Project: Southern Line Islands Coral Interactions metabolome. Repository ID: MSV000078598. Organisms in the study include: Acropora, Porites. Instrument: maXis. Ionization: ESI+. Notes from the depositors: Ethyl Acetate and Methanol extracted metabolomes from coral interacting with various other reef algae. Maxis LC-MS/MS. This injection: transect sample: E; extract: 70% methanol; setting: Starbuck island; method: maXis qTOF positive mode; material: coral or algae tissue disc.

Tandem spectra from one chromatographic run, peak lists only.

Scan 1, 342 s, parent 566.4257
mass,Rel. Int.
217.1173,26
218.0332,27
224.1503,28
225.1198,29
234.0703,26
236.1495,100
237.1100,26
237.1540,35
249.1505,26
323.0241,31
326.2111,29
333.1688,26
356.1826,35
379.1554,27
416.1227,24
448.1243,33
479.3545,24
490.1810,31
495.2705,26
509.2722,38
548.4103,40
564.3787,61

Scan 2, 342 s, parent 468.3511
mass,Rel. Int.
93.0715,9
134.1002,9
140.1409,14
167.0040,9
180.0693,10
184.0762,14
187.0178,11
212.2095,9
213.0937,10
236.1494,100
281.1933,11
307.1866,13
308.2025,9
336.8920,9
354.1458,10
355.1884,24
363.2605,10
403.1679,10
411.2344,16
423.2501,9
450.3257,19
465.2300,14

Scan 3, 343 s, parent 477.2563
mass,Rel. Int.
123.1205,12
248.1114,13
266.1018,34
266.1913,20
267.1075,26
296.1350,16
298.0923,14
299.0913,18
310.1375,14
333.1647,30
401.2198,20
402.2276,16
403.2364,22
408.1824,16
410.2278,18
410.2362,13
411.2339,20
417.2241,24
423.2230,15
433.2434,100
434.2478,62
435.2527,15

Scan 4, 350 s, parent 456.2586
mass,Rel. Int.
130.0478,30
159.0686,16
169.0989,12
198.1254,14
266.1903,51
267.1895,18
289.0933,29
290.0981,23
291.1086,11
294.1865,17
314.1355,13
315.0995,11
326.2103,48
355.1655,13
356.1501,17
395.2298,15
396.2188,28
397.2179,21
423.2256,12
424.2132,100
425.2099,23
438.2270,28

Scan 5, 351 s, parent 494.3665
mass,Rel. Int.
56.0388,12
99.0528,11
104.1069,17
135.0643,13
141.0342,11
158.0714,11
162.1176,12
185.0793,11
190.0457,11
236.1492,100
237.1473,24
248.0833,11
306.6772,13
309.1447,14
326.9995,12
337.1694,13
341.1515,12
396.2399,11
404.2473,12
447.2649,14
473.3013,17
476.3469,26

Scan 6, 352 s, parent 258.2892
mass,Rel. Int.
91.0519,46
93.0647,38
98.9794,50
104.0647,51
125.9970,42
131.0488,44
132.0784,66
133.0878,38
140.9844,45
141.0671,39
141.9598,41
146.0992,100
177.0397,46
181.0157,49
189.0152,45
195.0831,41
197.0087,40
198.9354,63
205.9726,45
216.9350,39
218.9419,40
226.0550,51

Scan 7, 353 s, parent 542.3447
mass,Rel. Int.
104.1063,52
123.0807,10
124.9981,9
147.0775,10
182.9919,9
184.0727,100
185.0769,14
198.9747,9
203.0267,10
216.1266,9
249.1499,9
282.0110,11
298.9947,10
338.1793,21
339.1937,15
352.2038,9
369.2043,10
406.2581,11
464.1526,10
481.2480,9
528.3194,10
539.3837,12

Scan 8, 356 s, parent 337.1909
mass,Rel. Int.
109.0632,36
123.0762,36
126.9931,36
151.0828,35
160.9952,50
162.1422,37
167.0833,36
168.0778,35
173.0838,100
178.9983,36
185.1521,36
215.1077,35
218.1062,62
242.1170,67
268.9042,35
269.2209,38
275.0752,35
291.1857,48
304.0196,38
306.1019,36
310.2246,60
321.9153,42

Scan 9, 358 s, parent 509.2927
mass,Rel. Int.
156.0352,69
191.1032,35
203.0541,41
217.0815,34
263.1182,44
264.1311,39
275.0437,44
275.0719,36
293.0585,49
311.0736,39
326.2074,81
337.1822,36
337.2750,100
367.8413,36
399.2162,71
406.9845,36
450.4604,35
474.2177,48
475.2337,36
475.3032,38
479.2557,37
488.7091,44

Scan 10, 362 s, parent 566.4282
mass,Rel. Int.
145.1145,9
146.9787,10
223.1052,9
236.1492,100
249.1794,10
289.1416,11
293.0553,14
331.2597,21
332.2701,10
369.2083,12
479.3344,11
480.3406,21
503.2391,9
505.2290,17
506.2314,15
507.3279,14
508.3338,12
509.2701,11
522.4091,13
548.3919,29
549.3915,24
564.3787,12

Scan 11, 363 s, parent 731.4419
mass,Rel. Int.
321.1816,7
322.1816,9
337.1804,8
353.2038,5
354.2165,6
367.1929,5
369.2023,22
370.2026,11
383.1895,6
384.1782,4
385.1968,100
386.2012,31
387.2084,11
388.2150,7
389.2359,4
401.2307,5
413.2629,4
415.2093,6
417.2210,21
418.2276,9
419.2311,4

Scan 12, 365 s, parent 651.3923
mass,Rel. Int.
237.2222,5
277.1729,6
305.1352,4
335.2175,7
337.1776,100
337.2415,5
338.1802,24
339.1899,18
340.1877,6
384.2247,4
385.2004,4
396.1764,5
649.3422,6

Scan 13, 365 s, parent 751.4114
mass,Rel. Int.
319.1649,9
337.1714,20
369.2034,30
370.2102,26
371.2195,17
383.2129,9
385.1959,12
401.1984,14
401.2337,35
402.2278,14
403.1973,11
403.2473,25
404.2423,11
405.2362,8
414.1717,9
417.2235,12
418.2254,12
437.1931,100
438.1956,21
439.2059,16
441.2072,8
751.4218,12

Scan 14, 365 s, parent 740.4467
mass,Rel. Int.
326.2100,79
327.2115,16
337.1763,71
338.1807,19
365.2107,17
367.1873,29
369.2028,42
370.1997,18
385.1967,22
395.1768,17
397.2000,15
399.2145,56
415.2146,14
423.2152,14
425.2288,22
427.2133,20
428.2434,17
429.2316,16
431.2303,15
437.1993,14
737.5017,100
738.5059,43

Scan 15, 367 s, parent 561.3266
mass,Rel. Int.
127.0743,74
135.1177,63
146.9754,51
159.1182,51
184.0774,71
198.2068,51
215.1248,51
219.0426,62
226.9513,51
236.1510,91
247.1441,55
259.0843,63
299.1677,79
313.2761,49
318.1671,62
337.1678,100
358.1765,62
359.2534,49
366.2067,58
367.0070,64
383.1649,55
505.2288,66

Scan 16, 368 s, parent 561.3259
mass,Rel. Int.
95.0802,42
105.1091,44
130.0506,71
155.0668,54
196.1105,50
236.1471,94
247.1468,45
249.1095,48
265.1061,44
293.1765,42
335.7091,46
337.1694,100
339.0176,52
339.1839,53
347.0870,44
366.2404,46
366.6671,46
379.1852,43
459.6703,44
493.4425,43
505.2355,70
558.3104,48

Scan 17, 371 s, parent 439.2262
mass,Rel. Int.
128.0632,39
129.0743,46
131.0878,54
155.0445,44
155.0867,41
156.0374,44
158.0227,42
159.0000,42
179.0016,67
217.0776,54
230.2431,42
255.1330,41
273.1360,54
275.1095,100
326.2146,68
339.1442,40
341.1575,39
359.1597,60
381.2694,50
403.2676,53
408.2518,58
410.2646,50

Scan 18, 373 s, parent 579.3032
mass,Rel. Int.
91.0558,17
131.9299,18
133.1006,17
140.1114,16
195.0999,16
230.9924,29
235.1299,23
243.2198,29
248.9977,30
265.1184,17
271.1448,20
309.1637,18
333.1755,17
353.2634,100
354.2658,17
369.2041,39
443.1322,19
512.2834,19
535.7570,17
544.3137,17
563.3931,18
571.0799,19

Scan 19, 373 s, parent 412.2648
mass,Rel. Int.
133.0649,28
242.0839,22
245.1044,72
246.1066,27
266.1944,26
268.1364,34
282.1462,24
283.1179,52
283.1541,32
310.1410,27
311.1511,24
312.1580,65
326.2054,22
352.1920,77
352.2249,100
353.1937,35
353.2305,38
369.2064,27
380.2198,59
381.2268,22
382.2388,28
410.2663,31

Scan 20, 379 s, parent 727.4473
mass,Rel. Int.
251.1147,8
321.1823,100
322.1849,30
337.1745,39
338.1904,9
339.1877,15
353.1713,13
353.2083,17
369.2048,54
372.2184,8
381.2070,17
382.2115,10
383.1874,16
383.2178,25
385.1966,19
386.2008,12
398.2309,12
399.2153,13
401.2314,15
415.2096,26
417.2303,15
551.2040,8

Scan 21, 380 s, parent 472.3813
mass,Rel. Int.
111.0911,6
144.1015,8
184.0708,14
190.0513,6
200.1223,6
205.0229,6
236.1486,100
237.1511,22
268.9636,7
287.0846,7
309.2376,6
311.2523,8
312.2550,8
342.1620,8
369.1565,7
371.2014,6
371.2474,6
410.3640,6
444.1079,7
454.3511,20
455.3561,9
470.3437,11

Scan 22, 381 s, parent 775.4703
mass,Rel. Int.
337.1775,12
367.1876,15
368.1890,5
369.2039,100
370.2049,42
371.2093,9
387.2141,5
398.1909,5
399.2121,22
400.2162,5
401.2287,10
402.2372,5
418.2285,4
429.2234,15
430.2271,12
431.2409,50
432.2423,11
433.2497,10

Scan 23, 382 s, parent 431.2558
mass,Rel. Int.
133.0590,38
160.0884,41
170.1097,39
179.0050,39
185.0386,41
211.0742,42
254.0561,39
259.0986,78
266.1180,42
283.1019,39
319.0936,42
323.1059,41
331.2166,39
335.1332,63
337.1745,47
338.1851,54
370.2053,50
371.2162,39
376.3417,39
399.2149,100
400.2128,64
429.2324,53

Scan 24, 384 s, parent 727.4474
mass,Rel. Int.
247.7226,6
321.1816,79
322.1852,28
337.1746,21
338.1816,9
339.1863,11
351.1577,11
352.1927,7
353.2094,11
369.2004,58
370.2046,25
381.2009,17
383.1799,100
384.1853,29
384.2156,15
385.1875,7
397.2029,8
399.2138,12
415.2127,10
417.2168,9
694.5143,6
724.4233,7

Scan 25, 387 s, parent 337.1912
mass,Rel. Int.
105.0663,12
109.1010,12
112.9957,12
144.0929,12
147.0272,14
161.0396,13
161.1179,13
170.1022,11
173.0831,100
182.0969,11
185.1310,12
197.1322,14
198.0978,14
203.0387,17
242.0361,14
242.1162,31
249.0847,11
253.1882,13
258.8952,11
284.9910,13
308.2083,14
310.2144,26

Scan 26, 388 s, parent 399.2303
mass,Rel. Int.
107.0844,19
136.0726,18
146.1044,25
155.0794,18
156.0979,19
158.0605,52
180.0027,18
211.1124,18
216.1214,19
222.1419,19
231.0882,100
232.0910,41
251.0928,23
254.1169,30
266.1412,19
271.1618,18
298.1392,24
321.1847,23
326.2051,19
367.1875,35
385.1661,18
397.2196,19

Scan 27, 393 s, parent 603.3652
mass,Rel. Int.
87.0498,4
122.9462,6
130.0491,9
233.0903,15
259.1223,5
265.1385,5
289.1532,67
290.1566,16
307.1699,11
329.1955,5
335.1791,6
337.1772,100
337.2239,8
338.1820,22
339.1891,22
355.1851,8
373.1901,4
385.2046,5
403.2460,5
459.2421,4
571.3134,5
601.2641,16

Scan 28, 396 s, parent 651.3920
mass,Rel. Int.
337.1762,100
338.1781,18
339.1889,14
425.2632,7

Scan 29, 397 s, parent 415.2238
mass,Rel. Int.
107.0503,37
119.0827,100
121.0687,41
133.1099,48
141.0436,47
167.0063,36
169.0999,41
176.1459,38
181.1203,37
184.9926,36
199.1153,36
216.1035,47
231.0954,40
239.0476,39
290.1783,37
298.1971,42
303.1426,38
352.1903,73
353.2059,67
383.1828,48
384.2247,39
399.3043,43

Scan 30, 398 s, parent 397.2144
mass,Rel. Int.
135.0781,42
140.1451,90
183.0163,45
195.1110,60
197.0125,72
203.0922,43
217.1258,44
229.1066,63
231.0887,100
232.0945,77
248.1177,42
253.1537,49
270.1005,45
296.2962,66
313.8852,50
322.3337,46
335.1342,42
338.1751,45
367.1906,82
368.1930,66
368.2263,88
368.2809,44
